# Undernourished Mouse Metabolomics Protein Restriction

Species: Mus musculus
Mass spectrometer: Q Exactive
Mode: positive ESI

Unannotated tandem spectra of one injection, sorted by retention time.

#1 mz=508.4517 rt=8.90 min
55.0562 6, 69.0720 17, 83.0880 7, 97.1043 6, 109.1043 5, 149.1005 7, 165.0961 100, 205.1290 10, 427.3696 79, 445.3801 25

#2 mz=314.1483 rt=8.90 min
184.1175 6, 212.1133 13, 268.1047 100, 286.1167 11

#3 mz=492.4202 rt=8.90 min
55.0562 14, 57.0719 16, 69.0721 43, 81.0723 10, 83.0881 15, 97.1043 11, 151.0800 15, 167.0754 67, 207.1077 9, 429.3490 100

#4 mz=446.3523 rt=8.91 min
69.0720 13, 95.0884 10, 123.0842 9, 150.0721 18, 151.0800 100, 165.0961 54, 166.0995 16, 191.1124 18, 428.3357 17, 446.3510 63

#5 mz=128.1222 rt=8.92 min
59.0624 7, 70.0673 56, 85.0786 30, 111.0951 100, 128.1221 13

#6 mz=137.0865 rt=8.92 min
55.0311 53, 59.0623 19, 69.0469 36, 79.0316 21, 83.0630 15, 95.0633 24, 96.0586 100, 97.0665 24, 110.0747 32, 137.0864 73

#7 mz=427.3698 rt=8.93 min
55.0562 9, 57.0719 7, 69.0721 15, 81.0723 7, 83.0881 12, 137.1002 8, 149.1010 8, 165.0961 100, 205.1289 10, 427.3711 11

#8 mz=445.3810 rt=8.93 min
55.0562 12, 69.0720 20, 81.0724 8, 83.0880 12, 149.1008 10, 163.1167 9, 165.0961 100, 177.0965 8, 205.1286 11, 427.3717 11

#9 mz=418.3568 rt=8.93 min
69.0720 9, 81.0724 8, 95.0884 7, 109.1046 6, 136.0561 18, 137.0640 53, 138.0718 19, 150.0720 9, 177.0965 45, 400.3454 100

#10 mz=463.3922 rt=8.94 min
55.0562 10, 69.0721 24, 81.0723 11, 83.0880 11, 149.1008 9, 165.0961 100, 177.0964 9, 205.1284 12, 427.3718 24, 445.3782 9

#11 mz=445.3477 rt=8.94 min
55.0562 10, 69.0721 21, 81.0724 8, 83.0880 10, 137.1004 8, 149.1007 9, 165.0961 100, 177.0965 8, 205.1286 10, 427.3711 13

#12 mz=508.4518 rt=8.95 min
55.0563 6, 69.0722 15, 81.0724 8, 83.0881 10, 149.1008 9, 165.0962 100, 177.0961 7, 205.1285 13, 427.3706 52, 445.3823 21

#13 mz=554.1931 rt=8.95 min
73.0491 79, 91.0602 66, 223.0704 64, 225.0500 84, 267.0082 11, 268.9861 15, 285.0186 48, 299.0712 50, 355.0803 100, 371.1128 73

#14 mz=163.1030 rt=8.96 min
54.0358 81, 81.0473 75, 82.0551 72, 95.0634 11, 97.0792 4, 122.0752 100, 123.0830 35, 136.0912 16, 140.0864 8, 163.1030 50

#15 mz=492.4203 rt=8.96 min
55.0563 13, 57.0719 11, 69.0721 43, 81.0724 10, 83.0880 21, 97.1040 11, 151.0801 24, 167.0754 67, 207.1077 12, 429.3490 100

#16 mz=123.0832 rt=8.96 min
54.0357 6, 81.0472 5, 82.0507 7, 82.0550 39, 89.0045 4, 95.0632 5, 123.0842 100

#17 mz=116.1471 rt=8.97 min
70.0673 2, 72.0830 3, 74.0987 48, 98.0994 11, 116.1469 100

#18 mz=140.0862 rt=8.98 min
58.0308 19, 58.0672 12, 83.0629 4, 97.0791 6, 98.0743 100, 99.0583 17, 99.0947 5, 122.0751 39, 123.0953 6, 140.0862 44

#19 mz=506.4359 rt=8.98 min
81.0722 10, 95.0884 11, 109.1047 6, 137.1007 6, 149.1009 10, 165.0961 100, 191.1121 6, 205.1282 19, 425.3534 5, 443.3652 73

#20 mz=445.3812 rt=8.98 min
55.0561 11, 69.0720 19, 81.0724 9, 83.0881 13, 149.1008 8, 165.0961 100, 177.0967 7, 203.1136 8, 205.1286 13, 427.3701 15

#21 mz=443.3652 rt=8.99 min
69.0721 9, 81.0723 14, 95.0887 12, 109.1046 9, 137.1000 10, 149.1005 14, 165.0961 100, 191.1131 8, 205.1283 18, 443.3650 14

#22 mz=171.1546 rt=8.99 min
55.0562 21, 72.0467 100, 72.0828 7, 83.0881 28, 89.0737 85, 100.1152 27, 111.0952 9, 113.1107 15, 154.1385 10, 171.1544 86

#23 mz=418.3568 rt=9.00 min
69.0720 13, 81.0724 12, 121.0687 13, 136.0561 36, 137.0639 100, 138.0718 43, 150.0723 13, 177.0964 75, 400.3451 91, 418.3569 87

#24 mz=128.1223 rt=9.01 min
59.0624 7, 70.0673 46, 85.0786 34, 111.0951 100, 128.1221 17

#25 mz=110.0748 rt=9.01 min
57.0809 4, 61.0474 4, 65.9959 3, 68.0517 8, 69.0468 11, 76.0408 3, 78.0011 9, 87.0067 41, 95.0394 4, 110.0746 100

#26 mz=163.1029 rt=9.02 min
54.0358 48, 81.0472 53, 82.0550 45, 95.0633 4, 97.0790 4, 122.0751 100, 123.0830 48, 136.0912 13, 140.0862 11, 163.1028 60

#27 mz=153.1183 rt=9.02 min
70.0673 19, 71.0624 9, 85.0786 13, 95.0632 15, 110.0745 23, 111.0826 16, 111.0948 24, 112.0904 100, 136.0912 26, 153.1180 75

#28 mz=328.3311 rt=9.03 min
57.0718 13, 62.0621 100, 67.0565 3, 71.0878 7, 95.0886 4, 215.8621 3, 264.8790 7, 266.8045 4, 311.3047 11, 328.3322 19

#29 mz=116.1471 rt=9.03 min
70.0673 2, 72.0830 3, 74.0987 46, 98.0994 12, 116.1470 100

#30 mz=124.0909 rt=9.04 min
54.0358 4, 56.0514 3, 66.0359 4, 80.0519 2, 81.0472 10, 83.0629 38, 96.0711 1, 97.0791 2, 107.0637 7, 124.0908 100
